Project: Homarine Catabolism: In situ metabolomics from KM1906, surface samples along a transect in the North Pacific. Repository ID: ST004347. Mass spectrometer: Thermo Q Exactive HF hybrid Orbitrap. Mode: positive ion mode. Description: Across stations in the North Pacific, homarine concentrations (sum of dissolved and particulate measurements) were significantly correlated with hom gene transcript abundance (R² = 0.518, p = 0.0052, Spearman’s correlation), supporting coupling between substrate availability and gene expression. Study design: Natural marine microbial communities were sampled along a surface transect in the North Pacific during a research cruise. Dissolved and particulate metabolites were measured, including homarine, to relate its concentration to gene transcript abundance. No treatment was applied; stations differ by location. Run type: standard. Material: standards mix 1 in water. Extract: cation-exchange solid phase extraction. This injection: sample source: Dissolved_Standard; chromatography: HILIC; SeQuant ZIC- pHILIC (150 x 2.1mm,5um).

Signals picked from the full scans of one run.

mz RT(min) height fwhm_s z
113.977 4.99 3.1e4 22 -
73.077 5.02 1.1e5 5 -
436.343 5.02 7.9e4 18 -
195.088 5.02 6.7e4 6 -
156.150 5.02 6.7e4 7 -
184.170 5.02 6.3e4 28 -
177.075 5.02 5.6e4 28 -
185.165 5.02 5.4e4 10 -
101.108 5.02 5.3e4 26 -
99.092 5.02 4.3e4 8 -
98.985 5.02 4.3e4 6 -
119.090 5.02 4.2e4 6 -
248.164 5.02 4.2e4 13 -
217.107 5.02 3.9e4 21 -
225.134 5.02 3.8e4 4 -
110.072 5.02 3.7e4 11 -
107.071 5.02 3.6e4 23 -
411.057 5.02 3.2e4 12 -
144.139 5.04 4.5e4 29 -
86.097 5.04 3.3e4 9 -
172.884 5.05 4.8e4 8 -
216.022 5.05 4.5e4 25 -
420.332 5.05 4.0e4 25 -
114.131 5.08 7.0e4 12 -
114.384 5.08 4.8e4 11 -
118.123 5.08 4.1e4 12 -
172.153 5.10 5.3e4 10 -
236.074 5.10 3.9e4 6 -
356.989 5.10 3.0e4 19 -
87.056 5.10 2.4e4 45 -
226.180 5.11 5.0e4 10 -
126.128 5.11 3.5e4 57 -
142.123 5.11 3.3e4 5 -
113.751 5.13 6.1e4 28 -
114.384 5.13 5.9e4 10 -
325.154 5.13 5.3e4 29 -
327.149 5.13 4.7e4 20 -
352.198 5.13 3.8e4 15 -
159.031 5.13 3.6e4 6 -
360.181 5.13 3.0e4 42 -
